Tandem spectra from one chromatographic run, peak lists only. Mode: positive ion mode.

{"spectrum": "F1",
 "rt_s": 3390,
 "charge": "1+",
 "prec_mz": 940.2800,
 "peak_mz": [905.3734, 891.2321, 355.0222, 598.7854, 431.2477, 357.0977, 616.7629, 651.3125, 430.1874, 655.1329],
 "rel_int": [999, 738, 559, 437, 431, 430, 414, 411, 403, 399]}

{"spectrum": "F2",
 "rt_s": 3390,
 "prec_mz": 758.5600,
 "peak_mz": [183.9952, 698.5386, 617.6014, 699.5194, 574.5397, 294.3041, 697.5271, 660.5612, 740.6631, 575.5245],
 "rel_int": [999, 496, 400, 296, 62, 56, 52, 39, 38, 35]}

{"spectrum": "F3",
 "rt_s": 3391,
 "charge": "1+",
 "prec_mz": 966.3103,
 "peak_mz": [429.0974, 355.0696, 889.2527, 903.3444, 445.2061, 371.2227, 281.0767, 341.0978, 947.9326, 503.1626],
 "rel_int": [999, 565, 371, 207, 195, 170, 159, 155, 103, 99]}

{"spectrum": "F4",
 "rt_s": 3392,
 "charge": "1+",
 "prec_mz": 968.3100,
 "peak_mz": [430.0825, 429.0560, 431.0804, 891.0356, 355.0170, 357.0860, 905.3527, 356.1638, 373.1020, 372.0768],
 "rel_int": [999, 898, 887, 490, 444, 385, 382, 258, 190, 177]}

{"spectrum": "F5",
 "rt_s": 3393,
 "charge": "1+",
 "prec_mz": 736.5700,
 "peak_mz": [184.0722, 185.0759, 186.0765, 124.9992],
 "rel_int": [999, 247, 116, 35]}

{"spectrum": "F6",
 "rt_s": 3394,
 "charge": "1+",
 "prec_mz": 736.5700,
 "peak_mz": [183.9803, 185.0090, 186.0273],
 "rel_int": [999, 289, 120]}

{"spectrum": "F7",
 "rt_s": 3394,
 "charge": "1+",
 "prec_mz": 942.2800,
 "peak_mz": [893.4890, 924.7231, 923.9080, 431.2015, 892.5791, 432.1624, 907.4659, 430.1976, 882.8231, 333.2225],
 "rel_int": [999, 838, 623, 611, 606, 535, 534, 470, 352, 308]}

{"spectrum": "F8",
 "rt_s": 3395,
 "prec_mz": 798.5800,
 "peak_mz": [184.0722, 185.0759, 657.5769, 755.4945, 186.0766, 164.0074, 657.4854],
 "rel_int": [999, 182, 143, 101, 52, 42, 33]}

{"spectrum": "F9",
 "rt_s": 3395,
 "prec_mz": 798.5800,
 "peak_mz": [657.6128, 755.5529, 183.9902, 656.6579, 738.6064, 739.5498, 185.0193, 655.6891, 675.5875, 414.2644],
 "rel_int": [999, 653, 599, 192, 177, 150, 121, 86, 67, 34]}

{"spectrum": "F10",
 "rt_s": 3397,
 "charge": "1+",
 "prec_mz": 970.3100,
 "peak_mz": [893.3497, 431.2044, 907.3896, 432.1282, 357.0584, 355.1489, 503.1894, 579.2269, 877.2872, 857.1617],
 "rel_int": [999, 934, 850, 632, 612, 557, 445, 387, 368, 319]}

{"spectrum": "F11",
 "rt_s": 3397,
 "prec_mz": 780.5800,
 "peak_mz": [639.5947, 393.3102, 392.3229, 394.3031, 388.3292, 762.6514, 389.3196, 391.3357, 390.3153, 387.3116],
 "rel_int": [999, 254, 223, 118, 108, 101, 88, 86, 79, 63]}

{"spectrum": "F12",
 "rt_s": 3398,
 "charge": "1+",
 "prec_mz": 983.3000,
 "peak_mz": [966.0590, 333.3307, 954.9584, 430.2102, 927.5706, 952.0487, 776.4225, 967.6190, 953.0464, 371.2672],
 "rel_int": [999, 483, 305, 283, 276, 274, 266, 221, 219, 213]}

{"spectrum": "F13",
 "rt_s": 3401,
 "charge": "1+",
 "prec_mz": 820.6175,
 "peak_mz": [184.0080, 776.6069, 679.6464, 678.6252, 760.6188, 777.5890, 761.6058, 775.8934, 696.5913, 677.6073],
 "rel_int": [999, 849, 790, 728, 400, 348, 206, 95, 64, 57]}

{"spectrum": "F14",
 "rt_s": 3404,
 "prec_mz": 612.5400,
 "peak_mz": [357.0658, 355.0683, 356.0694, 221.0827, 417.0327, 612.5317, 149.0444, 307.2978, 239.0937, 264.2688],
 "rel_int": [999, 623, 326, 211, 120, 119, 118, 111, 101, 98]}

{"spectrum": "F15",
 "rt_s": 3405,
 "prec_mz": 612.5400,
 "peak_mz": [577.5280, 314.2278, 595.5002, 313.2382, 315.2462, 338.2393, 357.0130, 339.2473, 355.0297, 337.2427],
 "rel_int": [999, 510, 421, 313, 299, 250, 240, 215, 143, 131]}

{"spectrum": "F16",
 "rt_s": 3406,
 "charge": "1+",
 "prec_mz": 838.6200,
 "peak_mz": [184.0184, 653.6210, 778.6315, 184.9641, 756.6105, 779.6649, 791.6703],
 "rel_int": [999, 478, 107, 78, 55, 52, 31]}

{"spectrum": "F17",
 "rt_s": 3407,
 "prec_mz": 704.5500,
 "peak_mz": [563.5473, 365.2511, 364.2529, 366.2549, 686.6186, 340.2940, 184.0120, 341.2841, 339.2701, 391.2792],
 "rel_int": [999, 275, 195, 160, 121, 76, 63, 54, 51, 40]}

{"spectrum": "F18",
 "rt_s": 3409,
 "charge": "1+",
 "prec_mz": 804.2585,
 "peak_mz": [755.2393, 237.0076, 754.6067, 755.8619, 390.3009, 311.0435],
 "rel_int": [999, 201, 118, 38, 36, 31]}

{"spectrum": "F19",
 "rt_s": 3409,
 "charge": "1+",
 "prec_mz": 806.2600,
 "peak_mz": [237.0779, 184.0722, 239.0745, 238.0784, 311.0961],
 "rel_int": [999, 510, 259, 248, 54]}

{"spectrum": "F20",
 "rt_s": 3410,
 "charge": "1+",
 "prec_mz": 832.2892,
 "peak_mz": [184.0723, 649.5117, 146.9810, 627.5311, 773.4989, 237.0782, 341.3028, 355.0677, 648.5626, 185.0761],
 "rel_int": [999, 893, 423, 116, 108, 81, 78, 68, 67, 43]}

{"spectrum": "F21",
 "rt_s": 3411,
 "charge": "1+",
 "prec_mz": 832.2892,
 "peak_mz": [773.5897, 772.6615, 649.6056, 755.3396, 647.6285, 184.0002, 355.1483, 814.7272, 813.7817],
 "rel_int": [999, 155, 146, 79, 71, 59, 44, 38, 32]}

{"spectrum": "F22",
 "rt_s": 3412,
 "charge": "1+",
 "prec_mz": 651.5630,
 "peak_mz": [633.6559, 341.3771, 634.6331, 606.5506, 184.0378, 377.3526, 593.4923, 395.3838, 595.5282, 591.6508],
 "rel_int": [999, 377, 206, 185, 127, 124, 106, 98, 82, 81]}

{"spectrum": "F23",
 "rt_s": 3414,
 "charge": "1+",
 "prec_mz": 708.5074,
 "peak_mz": [551.3250, 607.3876, 495.2631, 663.4495, 184.0721, 185.0757, 439.2007],
 "rel_int": [999, 697, 629, 154, 137, 36, 33]}

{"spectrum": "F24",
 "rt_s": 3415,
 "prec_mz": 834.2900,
 "peak_mz": [775.5957, 651.6027, 774.6351, 649.6130, 184.0393, 776.5116],
 "rel_int": [999, 187, 124, 60, 54, 32]}

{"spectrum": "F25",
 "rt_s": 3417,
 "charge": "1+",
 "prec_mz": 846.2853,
 "peak_mz": [705.6445, 787.5795, 786.6093, 184.0196, 663.6270, 661.6741, 802.7900, 828.7908],
 "rel_int": [999, 483, 320, 142, 71, 69, 38, 33]}

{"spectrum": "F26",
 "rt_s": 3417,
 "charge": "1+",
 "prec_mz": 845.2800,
 "peak_mz": [184.0722, 146.9811, 786.5519, 785.5385, 662.5503, 661.5420, 185.0771, 704.5579, 164.0070, 120.9661],
 "rel_int": [999, 266, 164, 158, 130, 93, 81, 73, 63, 63]}

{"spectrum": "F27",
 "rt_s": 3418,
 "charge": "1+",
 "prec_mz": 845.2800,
 "peak_mz": [785.6633, 786.6454, 660.6633, 704.6490, 827.7869, 703.6205, 801.6777, 802.6439, 184.0892, 826.7832],
 "rel_int": [999, 619, 131, 114, 94, 89, 79, 72, 60, 57]}

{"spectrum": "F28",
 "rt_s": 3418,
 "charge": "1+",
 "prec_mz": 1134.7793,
 "peak_mz": [1116.9489, 630.7389, 972.9146, 954.7494, 971.9000, 648.6869, 1117.9598, 792.7834, 1088.8972, 1054.1005],
 "rel_int": [999, 359, 123, 88, 69, 65, 53, 40, 31, 30]}

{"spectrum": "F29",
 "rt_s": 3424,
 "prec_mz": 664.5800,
 "peak_mz": [608.4366, 607.5859, 552.3591, 609.1321, 629.5316, 551.4019],
 "rel_int": [999, 151, 146, 43, 33, 31]}

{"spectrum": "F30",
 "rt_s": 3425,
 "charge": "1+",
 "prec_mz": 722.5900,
 "peak_mz": [184.0723, 185.0760, 186.0767, 124.9992],
 "rel_int": [999, 260, 127, 53]}

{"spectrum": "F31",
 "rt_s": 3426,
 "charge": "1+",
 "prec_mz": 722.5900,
 "peak_mz": [183.9888, 598.5746, 184.9992, 185.9960],
 "rel_int": [999, 357, 325, 125]}

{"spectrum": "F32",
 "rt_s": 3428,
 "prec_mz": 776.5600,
 "peak_mz": [184.0724, 385.2722, 185.0761, 392.2908, 733.5082, 164.0075, 186.0767, 635.5307, 294.3143],
 "rel_int": [999, 447, 161, 109, 103, 66, 61, 57, 46]}

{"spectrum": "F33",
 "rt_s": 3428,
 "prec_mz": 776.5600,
 "peak_mz": [392.2860, 385.2921, 733.5577, 758.6185, 184.0226, 732.5839, 635.5653, 392.9819, 185.0205],
 "rel_int": [999, 376, 178, 159, 144, 88, 56, 50, 31]}

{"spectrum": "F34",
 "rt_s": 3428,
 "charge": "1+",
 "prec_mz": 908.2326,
 "peak_mz": [355.0680, 359.0266, 285.0083, 299.0604, 281.0497, 341.0161, 149.0440, 223.0624, 429.0861, 305.9787],
 "rel_int": [999, 397, 369, 328, 264, 215, 166, 157, 103, 87]}

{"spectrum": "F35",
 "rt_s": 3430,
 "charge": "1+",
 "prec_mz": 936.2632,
 "peak_mz": [877.7101, 876.7563, 917.7977, 445.2216, 918.7936, 371.1629, 834.7905, 355.1001, 281.1452, 753.5872],
 "rel_int": [999, 884, 529, 391, 290, 269, 236, 228, 198, 180]}

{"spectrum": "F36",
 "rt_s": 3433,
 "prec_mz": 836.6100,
 "peak_mz": [651.5953, 776.5831, 183.9961, 777.5715, 652.5717, 775.6055, 653.5672, 778.5701],
 "rel_int": [999, 683, 370, 265, 114, 64, 39, 34]}

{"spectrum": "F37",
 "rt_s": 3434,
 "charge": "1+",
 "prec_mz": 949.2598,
 "peak_mz": [931.8193, 930.8899, 885.9069, 912.1476, 889.7427, 932.7052, 914.0850, 860.7411, 696.3805, 886.9275],
 "rel_int": [999, 655, 240, 240, 198, 158, 142, 138, 122, 102]}

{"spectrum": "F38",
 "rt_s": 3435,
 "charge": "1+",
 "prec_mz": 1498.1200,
 "peak_mz": [735.6266, 734.7866, 763.6863, 762.6964, 764.6895, 736.8168, 780.7622, 750.7361, 737.5132, 791.6161],
 "rel_int": [999, 901, 809, 699, 640, 490, 404, 387, 338, 334]}

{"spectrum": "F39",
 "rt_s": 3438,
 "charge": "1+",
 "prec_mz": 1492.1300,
 "peak_mz": [746.6656, 760.7558, 774.6416, 758.6909, 718.6298, 732.5946, 748.6388, 734.6746, 744.7300, 605.6255],
 "rel_int": [999, 300, 294, 218, 211, 146, 137, 120, 111, 96]}

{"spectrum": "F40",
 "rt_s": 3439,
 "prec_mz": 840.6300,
 "peak_mz": [183.9960, 184.9798, 655.7062, 781.6906, 780.6527, 186.0172],
 "rel_int": [999, 181, 55, 48, 39, 34]}

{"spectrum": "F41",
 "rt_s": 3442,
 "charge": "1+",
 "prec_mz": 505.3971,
 "peak_mz": [487.4406, 488.3622, 460.4422, 459.7206, 469.4904, 281.1154, 486.5658, 445.4240, 489.1472, 448.3837],
 "rel_int": [999, 299, 209, 205, 182, 156, 141, 133, 130, 114]}

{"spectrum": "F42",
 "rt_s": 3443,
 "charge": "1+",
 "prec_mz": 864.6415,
 "peak_mz": [184.0282, 782.7083, 679.6296, 805.5959, 846.8497],
 "rel_int": [999, 137, 114, 53, 47]}

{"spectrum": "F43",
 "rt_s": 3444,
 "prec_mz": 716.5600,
 "peak_mz": [378.2795, 364.2507, 339.2890, 698.5958, 353.3003, 575.5532, 392.3210],
 "rel_int": [999, 375, 249, 233, 110, 105, 35]}

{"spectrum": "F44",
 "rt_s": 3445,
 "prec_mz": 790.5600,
 "peak_mz": [184.0723, 649.5126, 385.2719, 185.0760, 164.0075, 186.0767, 605.5462, 262.2518, 747.4882],
 "rel_int": [999, 123, 95, 71, 50, 45, 43, 40, 33]}

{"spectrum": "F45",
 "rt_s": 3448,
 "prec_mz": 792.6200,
 "peak_mz": [184.0722, 651.5298, 164.0074, 733.5099, 389.3030, 629.5464, 185.0757, 749.5038, 387.2866, 146.9810],
 "rel_int": [999, 735, 134, 99, 83, 72, 72, 68, 58, 53]}

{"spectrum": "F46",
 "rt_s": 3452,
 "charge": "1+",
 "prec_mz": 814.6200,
 "peak_mz": [184.0001, 629.5781, 185.0039, 185.9976, 796.7653, 673.5514, 771.5873, 795.6592],
 "rel_int": [999, 386, 263, 135, 100, 72, 52, 34]}

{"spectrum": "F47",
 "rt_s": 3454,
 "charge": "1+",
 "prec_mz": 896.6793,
 "peak_mz": [184.0722, 314.1496, 207.9981, 109.1002, 248.1575, 777.6534, 689.3756, 146.9819, 214.7773, 243.1024],
 "rel_int": [999, 221, 163, 73, 61, 59, 58, 57, 56, 53]}

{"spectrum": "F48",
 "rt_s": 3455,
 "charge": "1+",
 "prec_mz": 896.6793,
 "peak_mz": [711.7736, 838.6954, 878.7646, 837.7377, 836.5654, 702.5903, 314.1787, 879.7706, 833.7427, 711.0149],
 "rel_int": [999, 402, 290, 279, 218, 144, 143, 98, 90, 67]}

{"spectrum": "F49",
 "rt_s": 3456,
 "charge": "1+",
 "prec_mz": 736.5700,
 "peak_mz": [184.0722, 185.0759, 186.0766],
 "rel_int": [999, 257, 106]}

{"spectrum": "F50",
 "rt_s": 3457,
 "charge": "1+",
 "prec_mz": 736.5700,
 "peak_mz": [183.9637, 184.9575, 185.9914, 294.2506],
 "rel_int": [999, 318, 115, 31]}

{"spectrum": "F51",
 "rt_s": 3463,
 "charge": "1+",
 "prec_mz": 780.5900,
 "peak_mz": [364.2504, 639.5759, 417.3282, 390.2800, 762.6542, 392.2925, 391.3095, 393.3145, 389.3367, 721.5231],
 "rel_int": [999, 842, 559, 546, 302, 241, 224, 145, 96, 72]}

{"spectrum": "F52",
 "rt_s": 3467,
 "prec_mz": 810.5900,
 "peak_mz": [751.5670, 184.0106, 750.6149, 627.5725, 669.6227, 749.5856],
 "rel_int": [999, 571, 292, 187, 73, 33]}

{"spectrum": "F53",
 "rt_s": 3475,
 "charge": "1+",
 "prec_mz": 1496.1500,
 "peak_mz": [762.6708, 734.5967, 776.6532, 748.6469, 1437.2114, 917.7576, 945.6421, 763.7125, 735.6509, 761.8522],
 "rel_int": [999, 977, 184, 139, 82, 69, 67, 55, 44, 43]}

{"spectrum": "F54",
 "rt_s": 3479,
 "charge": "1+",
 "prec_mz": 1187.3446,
 "peak_mz": [781.8733, 794.7313, 807.5857, 983.7141, 426.1076, 1004.7767, 793.8240, 1144.9934, 783.7247, 1129.9426],
 "rel_int": [999, 500, 364, 360, 291, 255, 236, 227, 190, 190]}

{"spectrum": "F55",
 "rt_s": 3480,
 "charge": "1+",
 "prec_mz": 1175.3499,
 "peak_mz": [1112.1958, 429.1371, 355.1491, 430.1509, 503.1903, 356.0706, 341.0946, 504.1389, 281.0582, 445.2919],
 "rel_int": [999, 823, 806, 561, 516, 501, 416, 395, 359, 322]}

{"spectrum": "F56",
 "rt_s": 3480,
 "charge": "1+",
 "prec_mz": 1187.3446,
 "peak_mz": [806.5234, 744.5316, 808.2335, 899.2664, 1099.1827, 810.7014, 1169.9041, 1144.2629, 611.6895, 1045.4174],
 "rel_int": [999, 826, 538, 531, 426, 425, 405, 364, 354, 354]}

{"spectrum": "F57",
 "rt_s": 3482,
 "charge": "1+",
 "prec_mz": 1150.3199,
 "peak_mz": [1115.2607, 357.2159, 429.1216, 1114.1042, 431.2048, 356.1237, 355.0110, 505.0821, 430.1810, 358.0847],
 "rel_int": [999, 126, 116, 102, 94, 87, 83, 80, 64, 53]}

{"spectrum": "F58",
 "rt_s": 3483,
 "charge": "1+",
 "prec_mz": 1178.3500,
 "peak_mz": [1115.2140, 355.1694, 431.1639, 357.1817, 429.2673, 430.2160, 505.0198, 281.0264, 356.2951, 371.1612],
 "rel_int": [999, 843, 787, 685, 679, 565, 494, 442, 423, 394]}

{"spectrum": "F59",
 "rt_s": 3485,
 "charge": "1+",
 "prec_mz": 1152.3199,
 "peak_mz": [979.0403, 969.3996, 890.5908, 716.6108, 722.4225, 635.0207, 592.0469, 91.9591, 103.0631, 184.9389],
 "rel_int": [999, 843, 787, 764, 744, 733, 713, 690, 675, 663]}

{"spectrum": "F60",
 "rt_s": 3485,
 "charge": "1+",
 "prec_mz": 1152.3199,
 "peak_mz": [1117.1256, 432.1607, 431.1239, 430.2120, 433.1113, 356.1790, 357.1035, 505.2886, 429.1758, 355.1173],
 "rel_int": [999, 172, 147, 138, 126, 123, 101, 93, 77, 73]}

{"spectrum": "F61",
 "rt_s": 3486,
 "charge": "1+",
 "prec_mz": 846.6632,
 "peak_mz": [705.6281, 661.6501, 787.6044, 183.9812, 640.3179, 641.3623, 788.7374, 828.7910, 803.7599, 639.4197],
 "rel_int": [999, 710, 475, 283, 244, 203, 197, 196, 149, 128]}

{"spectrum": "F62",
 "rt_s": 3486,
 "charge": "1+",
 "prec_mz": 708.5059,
 "peak_mz": [551.3254, 495.2634, 607.3878, 184.0723, 663.4489, 185.0759, 439.2008],
 "rel_int": [999, 679, 571, 221, 109, 59, 50]}

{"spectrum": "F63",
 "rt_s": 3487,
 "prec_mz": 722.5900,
 "peak_mz": [184.0723, 185.0760, 186.0766, 598.5502, 124.9992],
 "rel_int": [999, 260, 120, 39, 34]}

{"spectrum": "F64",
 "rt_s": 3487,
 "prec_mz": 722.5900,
 "peak_mz": [184.0116, 184.9550, 598.6038, 185.9755],
 "rel_int": [999, 335, 322, 161]}

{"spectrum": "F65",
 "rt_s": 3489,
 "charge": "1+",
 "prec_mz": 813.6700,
 "peak_mz": [184.0248, 185.0096, 753.6169, 795.7891, 794.7483, 754.6230, 186.0056, 628.5792],
 "rel_int": [999, 181, 163, 150, 66, 64, 47, 43]}

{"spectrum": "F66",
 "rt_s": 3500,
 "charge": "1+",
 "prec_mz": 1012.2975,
 "peak_mz": [963.1876, 429.0306, 503.0863, 281.0086, 355.1348, 977.0728, 340.9356, 445.0885, 956.5919, 993.9800],
 "rel_int": [999, 824, 760, 465, 462, 341, 212, 207, 130, 127]}

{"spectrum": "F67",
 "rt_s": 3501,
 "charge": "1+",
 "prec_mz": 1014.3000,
 "peak_mz": [965.2419, 431.1279, 429.1460, 979.4279, 964.4902, 503.1932, 504.1330, 355.1369, 430.1722, 505.2271],
 "rel_int": [999, 880, 543, 533, 493, 409, 407, 389, 313, 311]}

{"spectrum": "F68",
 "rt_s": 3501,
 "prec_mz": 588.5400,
 "peak_mz": [262.2516, 280.2622, 250.2511, 283.2622, 269.2459],
 "rel_int": [999, 181, 110, 40, 31]}

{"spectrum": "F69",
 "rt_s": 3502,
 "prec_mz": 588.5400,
 "peak_mz": [570.6338, 553.5907, 262.2527, 314.2692, 571.5984, 315.2873, 313.2892, 558.6819, 280.3228, 552.6297],
 "rel_int": [999, 929, 749, 616, 538, 416, 321, 144, 87, 79]}

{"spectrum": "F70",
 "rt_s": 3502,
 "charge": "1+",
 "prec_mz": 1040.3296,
 "peak_mz": [429.1130, 503.1565, 355.0692, 281.0322, 963.3872, 341.0300, 371.1060, 977.3427, 267.0904, 445.2146],
 "rel_int": [999, 932, 548, 527, 290, 268, 255, 189, 170, 143]}

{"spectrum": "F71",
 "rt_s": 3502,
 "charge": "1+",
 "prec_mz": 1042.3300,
 "peak_mz": [431.1474, 429.0881, 965.4532, 430.1082, 355.1843, 979.4276, 505.1355, 503.1527, 504.2496, 281.0578],
 "rel_int": [999, 915, 836, 824, 779, 769, 747, 706, 654, 584]}

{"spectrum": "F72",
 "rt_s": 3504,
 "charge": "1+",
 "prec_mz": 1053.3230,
 "peak_mz": [998.2982, 701.6608, 1035.8879, 992.9218, 911.8251, 726.6989, 804.4720, 964.9303, 658.8318, 560.7833],
 "rel_int": [999, 469, 378, 348, 330, 311, 289, 288, 276, 253]}

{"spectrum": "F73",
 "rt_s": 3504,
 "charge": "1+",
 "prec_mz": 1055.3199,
 "peak_mz": [433.2933, 1037.9351, 505.3860, 1037.0475, 415.1714, 743.3376, 472.5492, 996.0352, 282.0680, 968.0181],
 "rel_int": [999, 552, 279, 220, 204, 132, 106, 104, 104, 99]}

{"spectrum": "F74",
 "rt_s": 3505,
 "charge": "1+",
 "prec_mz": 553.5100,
 "peak_mz": [239.1958, 240.1722, 123.0683, 137.0698, 241.1413, 221.1660, 222.1954, 151.0767, 125.0574, 124.0978],
 "rel_int": [999, 859, 120, 108, 106, 103, 88, 55, 52, 51]}

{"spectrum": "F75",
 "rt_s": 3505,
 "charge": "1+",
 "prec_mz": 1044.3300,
 "peak_mz": [357.1371, 433.1874, 981.3878, 432.2798, 507.2227, 967.3097, 506.1525, 355.1505, 356.1374, 1025.8533],
 "rel_int": [999, 998, 872, 854, 831, 799, 680, 646, 622, 594]}

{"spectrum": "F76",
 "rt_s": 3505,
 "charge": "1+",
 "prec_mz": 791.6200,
 "peak_mz": [184.0723, 185.0760, 186.0766],
 "rel_int": [999, 307, 212]}

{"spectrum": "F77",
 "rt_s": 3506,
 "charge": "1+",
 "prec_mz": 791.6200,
 "peak_mz": [183.9960, 184.9788, 185.9992, 748.5209, 650.6276, 747.4218],
 "rel_int": [999, 342, 226, 86, 86, 35]}

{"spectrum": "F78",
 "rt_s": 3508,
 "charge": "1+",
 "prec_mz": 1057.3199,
 "peak_mz": [433.2623, 1039.9952, 434.2941, 313.3881, 646.5802, 806.0409, 1038.7080, 744.7458, 483.3391, 478.4184],
 "rel_int": [999, 870, 786, 336, 313, 301, 229, 212, 201, 198]}

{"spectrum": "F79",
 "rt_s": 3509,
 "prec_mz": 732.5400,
 "peak_mz": [184.0369, 365.2507, 364.2554, 366.2531, 714.6385, 368.3292, 591.6105, 369.3373, 367.3004, 393.3829],
 "rel_int": [999, 202, 153, 122, 98, 72, 68, 54, 41, 33]}

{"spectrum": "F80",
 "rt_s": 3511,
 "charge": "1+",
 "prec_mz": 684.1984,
 "peak_mz": [359.0268, 341.0163, 355.0681, 221.0831, 149.0441, 225.0417, 429.0866, 285.0082, 239.0936, 299.0602],
 "rel_int": [999, 690, 580, 377, 349, 308, 272, 244, 194, 166]}

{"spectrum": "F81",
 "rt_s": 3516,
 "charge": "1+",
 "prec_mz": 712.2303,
 "peak_mz": [266.2826, 294.3139],
 "rel_int": [999, 284]}

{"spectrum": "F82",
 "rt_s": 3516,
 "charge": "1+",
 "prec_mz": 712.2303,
 "peak_mz": [266.2451, 294.2845, 429.0568, 667.4805, 439.4112, 694.7017, 666.5621, 587.6296, 588.5667, 355.0762],
 "rel_int": [999, 426, 266, 172, 148, 122, 107, 106, 68, 61]}

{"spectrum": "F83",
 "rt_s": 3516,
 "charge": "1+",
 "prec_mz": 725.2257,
 "peak_mz": [146.9810, 579.5306, 601.5121, 164.0077, 600.5688, 120.9655, 542.4891, 682.4827, 184.0726, 279.2670],
 "rel_int": [999, 273, 206, 124, 106, 105, 88, 68, 52, 49]}

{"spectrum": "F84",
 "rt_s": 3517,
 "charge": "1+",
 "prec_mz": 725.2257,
 "peak_mz": [601.5771, 681.5535, 364.2709, 600.6541, 682.5771, 365.2686, 707.6083, 579.5736, 666.5671, 680.5028],
 "rel_int": [999, 254, 229, 203, 152, 139, 98, 93, 91, 81]}

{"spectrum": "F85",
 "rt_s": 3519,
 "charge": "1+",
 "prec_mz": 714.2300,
 "peak_mz": [309.3579, 283.2952, 695.7135, 696.8059, 697.6987, 295.2614, 394.4544, 654.6125, 655.5902, 429.1539],
 "rel_int": [999, 913, 488, 413, 348, 307, 147, 146, 134, 121]}

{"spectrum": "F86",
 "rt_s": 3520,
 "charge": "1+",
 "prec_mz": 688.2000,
 "peak_mz": [361.0244, 343.0135, 357.0658, 149.0440, 363.0223, 362.0242, 359.0307, 360.0275, 225.0415, 221.0830],
 "rel_int": [999, 689, 559, 418, 400, 398, 385, 374, 320, 319]}

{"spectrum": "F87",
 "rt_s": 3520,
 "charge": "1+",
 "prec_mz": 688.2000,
 "peak_mz": [431.0787, 433.0862, 432.0804, 357.0538, 430.1024, 671.5383, 343.0305, 429.1145, 359.0247, 358.0399],
 "rel_int": [999, 930, 631, 216, 208, 183, 168, 140, 93, 88]}

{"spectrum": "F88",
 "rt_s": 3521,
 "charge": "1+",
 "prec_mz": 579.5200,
 "peak_mz": [266.2540, 265.2788, 240.2218, 239.2297, 267.2504, 322.3099, 248.2733, 314.3085, 247.2408, 241.2237],
 "rel_int": [999, 858, 544, 478, 406, 258, 238, 229, 219, 179]}

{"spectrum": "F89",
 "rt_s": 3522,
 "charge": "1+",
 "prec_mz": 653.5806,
 "peak_mz": [380.2574, 576.5402, 356.2677, 379.2760, 355.2721, 653.5759, 548.4974, 635.6334, 408.4018, 341.2672],
 "rel_int": [999, 851, 831, 823, 733, 311, 298, 199, 197, 172]}

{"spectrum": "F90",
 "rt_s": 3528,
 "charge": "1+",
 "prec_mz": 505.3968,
 "peak_mz": [487.4422, 460.3098, 447.2879, 488.4630, 445.3478, 446.2886, 443.3332, 497.1619, 424.2979, 442.2168],
 "rel_int": [999, 501, 344, 193, 123, 110, 91, 83, 81, 77]}

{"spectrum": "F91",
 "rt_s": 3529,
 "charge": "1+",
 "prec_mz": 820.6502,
 "peak_mz": [679.6241, 777.6072, 762.6730, 761.6331, 184.0163, 760.6228, 635.6718, 802.6804, 757.7743, 776.6573],
 "rel_int": [999, 812, 553, 484, 323, 286, 252, 218, 110, 89]}

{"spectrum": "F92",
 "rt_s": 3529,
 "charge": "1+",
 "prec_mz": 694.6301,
 "peak_mz": [649.5707, 694.6249, 634.4995, 309.2274, 311.2526, 676.5411, 631.6357, 551.6581, 677.6033, 571.5369],
 "rel_int": [999, 654, 599, 329, 323, 318, 278, 210, 195, 146]}

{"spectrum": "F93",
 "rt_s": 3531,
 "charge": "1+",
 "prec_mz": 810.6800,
 "peak_mz": [184.0723, 146.9811, 627.5282, 605.5471, 751.5188, 264.2661, 467.2498, 124.9995],
 "rel_int": [999, 805, 619, 358, 149, 39, 34, 31]}

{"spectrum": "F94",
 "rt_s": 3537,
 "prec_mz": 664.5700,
 "peak_mz": [608.4408, 647.6013, 342.3104, 343.2942, 629.5994, 341.3076, 646.6456, 552.3754, 607.4395, 288.2088],
 "rel_int": [999, 930, 403, 255, 225, 222, 163, 147, 137, 65]}

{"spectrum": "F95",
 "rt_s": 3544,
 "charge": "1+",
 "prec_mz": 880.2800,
 "peak_mz": [237.0780, 238.0784, 239.0746, 311.0961, 163.0596, 223.0625],
 "rel_int": [999, 259, 232, 50, 48, 39]}

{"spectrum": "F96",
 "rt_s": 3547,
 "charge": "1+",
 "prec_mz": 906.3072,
 "peak_mz": [829.2472, 824.6263, 429.1242, 888.9581, 845.8182, 355.0570, 846.5868, 887.7622, 842.7201, 860.9872],
 "rel_int": [999, 601, 356, 271, 229, 208, 190, 172, 166, 156]}

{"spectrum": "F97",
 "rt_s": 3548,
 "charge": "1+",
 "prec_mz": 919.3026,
 "peak_mz": [834.7471, 586.5631, 861.6425, 859.5234, 900.9067, 575.6510, 901.7845, 837.8386, 734.8724, 757.6416],
 "rel_int": [999, 402, 345, 328, 298, 272, 260, 222, 207, 196]}

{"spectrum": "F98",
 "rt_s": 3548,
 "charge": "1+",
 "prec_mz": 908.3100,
 "peak_mz": [831.2858, 890.7721, 889.8152, 848.7692, 429.2548, 826.9093, 825.7462, 844.9016, 849.7659, 342.1016],
 "rel_int": [999, 969, 493, 383, 375, 312, 295, 287, 258, 216]}

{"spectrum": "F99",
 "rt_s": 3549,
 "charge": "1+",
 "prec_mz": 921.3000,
 "peak_mz": [810.8024, 861.7729, 836.7849, 785.8086, 903.2341, 743.7205, 862.8807, 781.6692, 903.8607, 306.0208],
 "rel_int": [999, 773, 445, 432, 375, 347, 278, 268, 233, 209]}

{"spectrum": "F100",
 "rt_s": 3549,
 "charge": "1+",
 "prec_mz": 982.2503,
 "peak_mz": [433.3033, 355.0331, 371.1346, 445.1042, 429.1696, 281.0276, 341.0641, 434.3138, 519.2437, 266.9998],
 "rel_int": [999, 822, 660, 610, 545, 536, 432, 333, 299, 242]}

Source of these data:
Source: Mus musculus
Mass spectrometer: LTQ Orbitrap Velos
Preparation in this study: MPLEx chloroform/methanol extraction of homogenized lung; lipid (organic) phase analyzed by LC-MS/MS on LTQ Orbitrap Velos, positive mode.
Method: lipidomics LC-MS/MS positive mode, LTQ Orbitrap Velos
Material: lung
Time: 4 days
Title: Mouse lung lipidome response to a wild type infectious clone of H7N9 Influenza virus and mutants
